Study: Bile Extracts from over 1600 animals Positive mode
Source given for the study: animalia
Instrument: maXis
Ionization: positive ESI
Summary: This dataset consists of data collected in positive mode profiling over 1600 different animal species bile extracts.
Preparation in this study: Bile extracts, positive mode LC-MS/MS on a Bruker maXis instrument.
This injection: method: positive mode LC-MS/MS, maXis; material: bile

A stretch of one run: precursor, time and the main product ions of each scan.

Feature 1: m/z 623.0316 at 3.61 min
ProductMz	269.9378	289.9417	290.9290	329.9556	331.9529	351.9616	353.9498	393.9707	413.9799	415.9716	455.9871	457.9810	475.9957	477.9904	540.0055	541.0023	558.0195	623.0336
rel_int	560	886	618	537	1338	874	564	2749	1948	1708	2119	601	2225	3983	10000	1327	3175	9409

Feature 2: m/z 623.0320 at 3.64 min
ProductMz	269.9374	289.9388	331.9529	351.9605	373.9629	393.9705	395.9635	413.9747	415.9732	455.9869	457.9840	475.9928	477.9881	478.9782	540.0043	541.0090	558.0166	623.0310
rel_int	547	888	1333	992	518	2523	562	1333	1396	2340	834	2385	4317	570	9630	1217	3560	10000

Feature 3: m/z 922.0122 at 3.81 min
ProductMz	189.1213	201.0687	324.1389	361.1324	479.1021	484.1800	689.2078	694.1202	733.0934	789.9831	910.2497	922.0177
rel_int	409	635	409	415	409	470	482	445	415	769	445	10000

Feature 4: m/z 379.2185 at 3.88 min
ProductMz	123.0664	124.0738	136.0774	138.0958	147.1146	150.0933	164.0707	166.0916	178.0853	179.0774	187.0521	196.0966	197.1002	238.1475	271.1375	279.1770	362.1937	363.1750
rel_int	754	4336	2415	828	586	2206	4370	544	10000	759	591	6938	851	1168	637	931	1094	735

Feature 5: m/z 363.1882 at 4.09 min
ProductMz	164.0751	173.0734	212.1106	214.1190	228.0904	229.1312	230.1323	242.1053	243.1118	255.1126	257.1267	258.1300	259.1401	275.1372	285.1227	303.1015	303.1341	304.1307
rel_int	680	203	393	442	289	1477	338	260	490	291	10000	1427	336	280	1060	364	858	238

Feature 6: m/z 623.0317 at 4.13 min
ProductMz	289.9474	291.9371	331.9527	351.9589	353.9523	393.9700	413.9787	415.9735	455.9856	457.9823	475.9922	477.9178	477.9860	478.9744	540.0070	541.0098	558.0170	623.0319
rel_int	520	540	1048	988	597	2137	950	1566	1632	610	1980	398	3350	490	10000	1316	3094	9096

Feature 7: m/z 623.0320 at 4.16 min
ProductMz	125.9931	287.9477	289.9474	329.9521	331.9505	351.9625	393.9706	413.9781	415.9711	455.9894	457.9827	475.9956	477.9891	478.9877	540.0039	541.0114	558.0203	623.0320
rel_int	630	537	954	735	1279	935	2852	1936	1561	2328	522	2401	4368	616	10000	1343	3614	9368

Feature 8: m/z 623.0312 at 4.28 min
ProductMz	269.9362	289.9454	290.9245	331.9552	351.9605	373.9607	393.9702	413.9769	415.9729	455.9873	457.9851	475.9926	477.9887	540.0054	541.0085	558.0168	559.0208	623.0308
rel_int	461	624	466	972	920	445	2168	1456	1317	1825	751	2350	3721	10000	1187	3556	496	9835

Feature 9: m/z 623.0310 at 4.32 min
ProductMz	289.9416	291.9387	331.9532	351.9593	353.9547	393.9683	413.9772	415.9726	455.9862	457.9822	475.9922	477.9889	478.9850	540.0048	541.0085	558.0156	559.0211	623.0304
rel_int	631	439	1093	831	538	1997	1505	1398	1903	588	2087	3935	440	9589	1178	3484	476	10000

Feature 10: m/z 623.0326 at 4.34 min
ProductMz	269.9387	289.9420	331.9533	351.9620	353.9529	393.9702	395.9679	413.9771	415.9739	455.9886	457.9846	475.9945	477.9897	478.9853	540.0051	541.0073	558.0156	623.0323
rel_int	473	713	1188	854	485	2191	485	1510	1433	1970	542	2279	3951	565	9783	1272	3239	10000

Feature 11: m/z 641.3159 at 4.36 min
ProductMz	465.2822	466.2836	467.2929	641.3136
rel_int	10000	2158	370	2036

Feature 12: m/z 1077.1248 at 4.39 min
ProductMz	381.3108	399.3252	417.3334	418.3396	439.3052	457.3292	475.3441	479.2779	497.2928	498.2968	499.2928	515.3046	533.3123	537.2924	555.2958	556.2969	557.2978	1007.6541
rel_int	822	1371	3372	999	467	589	515	1278	10000	2957	847	997	1912	983	3760	1189	608	562

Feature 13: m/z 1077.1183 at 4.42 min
ProductMz	381.3172	399.3233	417.3345	418.3379	439.3145	457.3296	475.3394	479.2806	497.2908	498.2951	499.2874	515.3067	533.3164	537.2830	555.2969	556.3032	557.2870	1007.6572
rel_int	878	1575	3638	1376	915	955	575	1072	10000	3083	989	1166	1798	1168	4849	1541	623	591

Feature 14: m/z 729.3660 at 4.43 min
ProductMz	175.1098	176.1094	184.0564	235.1124	257.1342	258.1059	275.1920	303.1336	475.3249	476.3539	553.3380	554.3409	555.3085	555.3409	571.2972	633.3957	650.4057	729.3627
rel_int	659	426	437	542	697	459	709	504	415	415	10000	3618	709	725	432	421	670	4592

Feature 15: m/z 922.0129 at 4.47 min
ProductMz	194.1905	209.0777	233.1537	266.1523	267.1048	387.1716	390.1880	417.3347	418.3429	421.2990	439.2790	439.3189	447.2141	457.3257	577.3081	922.0188
rel_int	382	410	460	371	399	394	382	405	454	421	477	405	371	521	382	10000

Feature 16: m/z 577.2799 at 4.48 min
ProductMz	105.0701	142.9403	144.0701	144.9388	145.1034	183.1217	269.1489	271.2058	281.1704	282.1826	317.1254	321.2099	363.3069	439.3237	457.3174	461.3080	575.2473	577.2776
rel_int	161	1824	171	222	258	154	150	247	322	157	178	281	184	157	169	277	254	10000

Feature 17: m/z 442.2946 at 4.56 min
ProductMz	113.0297	116.1087	143.1036	145.0979	191.0828	209.1350	210.1215	223.1620	247.0970	277.0797	300.1945	332.2178	350.1093	350.1356	350.2307	351.2361	424.2753	442.2928
rel_int	422	631	825	482	314	390	302	338	306	314	973	591	314	306	6392	1746	346	10000

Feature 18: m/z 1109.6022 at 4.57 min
ProductMz	399.3398	400.3320	417.3209	457.3232	475.3492	495.2703	497.2661	537.2832	555.2811	557.3100	559.2614	560.2922	575.2629	577.2806	578.1901	578.2828	579.2726	1030.6262
rel_int	853	667	1020	826	1027	812	729	1118	951	867	1812	680	1554	10000	986	4038	930	833

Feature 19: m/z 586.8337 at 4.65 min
ProductMz	102.0681	113.0616	124.0803	131.0719	133.0856	134.0911	144.0743	146.0946	175.0963	177.1111	178.1149	188.1011	221.1393	265.1711	283.1739	437.2232	525.2874	569.3151
rel_int	811	571	970	819	10000	540	579	648	609	5596	974	761	2502	513	2456	529	670	750

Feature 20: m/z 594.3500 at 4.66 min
ProductMz	102.0664	124.0841	131.0711	133.0858	134.0901	144.0763	146.0944	177.1125	188.1010	221.1393	265.1635	283.1660	381.3160	393.2090	399.3033	399.3273	403.2350	579.2627
rel_int	906	1198	1063	10000	1313	1366	1372	7168	1344	2705	963	1570	1091	881	956	1304	1791	1757

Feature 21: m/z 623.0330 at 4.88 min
ProductMz	125.9897	289.9402	291.9366	331.9554	351.9608	353.9556	371.9693	393.9702	413.9745	415.9716	455.9880	475.9936	477.9892	478.9898	540.0067	541.0127	558.0175	623.0323
rel_int	616	552	567	1559	1164	568	616	2467	1095	1231	2799	2030	4308	692	10000	1462	3344	9332

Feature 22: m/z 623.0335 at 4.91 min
ProductMz	289.9402	329.9588	331.9561	351.9565	353.9572	373.9626	393.9696	413.9789	415.9706	455.9880	457.9833	475.9913	477.9915	478.9859	540.0059	541.0107	558.0162	623.0318
rel_int	699	565	1043	853	704	553	2397	1340	1691	2052	678	2018	4072	521	9724	1340	3229	10000

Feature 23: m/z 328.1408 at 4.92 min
ProductMz	184.2090	208.0950	215.1198	223.1218	237.1124	238.1136	239.1106	245.0790	245.1181	246.0805	251.0464	268.1236	269.1273	275.1093	275.1363	298.1310	299.1380	309.0876
rel_int	545	1490	475	576	510	3179	887	8599	1938	1472	608	5688	497	670	1366	10000	758	532

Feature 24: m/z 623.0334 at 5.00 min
ProductMz	289.9393	331.9546	351.9597	353.9510	393.9677	413.9809	415.9707	445.3265	446.3303	455.9865	457.9821	475.9900	477.9891	540.0049	541.0062	558.0173	621.3625	623.0316
rel_int	864	1496	934	698	2263	1626	1084	3104	843	2104	699	2434	4449	10000	1329	3708	1418	9058

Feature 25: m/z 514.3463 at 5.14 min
ProductMz	104.1072	109.1006	124.9995	145.1037	159.1088	181.0255	184.0714	199.1525	213.1623	215.1805	241.1943	253.1918	254.2058	381.3185	397.3069	399.3272	416.3273	514.3458
rel_int	7476	518	2233	499	417	425	10000	558	405	589	436	530	399	1039	459	714	493	3350

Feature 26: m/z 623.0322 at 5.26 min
ProductMz	269.9369	289.9425	331.9543	351.9597	353.9547	373.9614	393.9704	413.9762	415.9731	455.9866	457.9825	475.9928	477.9905	478.9861	540.0067	541.0118	558.0163	623.0325
rel_int	425	608	982	805	396	414	1921	1473	1281	1887	647	2202	3579	541	9519	1247	2979	10000

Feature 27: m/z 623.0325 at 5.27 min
ProductMz	287.9471	289.9422	331.9526	351.9602	373.9620	393.9688	395.9666	413.9758	415.9716	455.9892	457.9851	475.9922	477.9906	478.9903	540.0057	541.0080	558.0175	623.0319
rel_int	493	748	1170	822	491	2306	520	1607	1327	1998	717	2323	3883	566	10000	1262	3403	8807

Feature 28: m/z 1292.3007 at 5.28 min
ProductMz	383.3346	401.3404	402.3400	463.2833	481.2977	482.3018	483.2969	484.2910	499.3048	500.3164	517.3205	518.3231	519.3029	953.6490	953.6872	954.6780	1033.6429	1034.6438
rel_int	438	637	375	660	10000	3118	1292	288	1854	557	5571	2184	588	315	349	300	662	331

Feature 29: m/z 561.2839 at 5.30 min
ProductMz	123.1204	133.0860	141.0184	142.9390	143.0087	160.9510	161.1344	203.1782	213.1650	255.2136	353.2430	423.3271	434.3174	441.3192	442.3180	559.1884	559.2432	561.2820
rel_int	108	103	105	3445	107	308	114	296	124	126	100	167	101	138	128	141	131	10000

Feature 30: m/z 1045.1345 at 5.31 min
ProductMz	365.3227	401.3377	402.3439	441.3328	463.2908	481.1996	481.2973	482.2991	483.3024	499.3129	517.3177	518.3240	521.2932	534.3461	539.3011	540.2948	541.2861	975.6711
rel_int	633	1772	556	715	944	543	10000	2275	1035	716	2588	676	1029	423	3677	1202	521	440
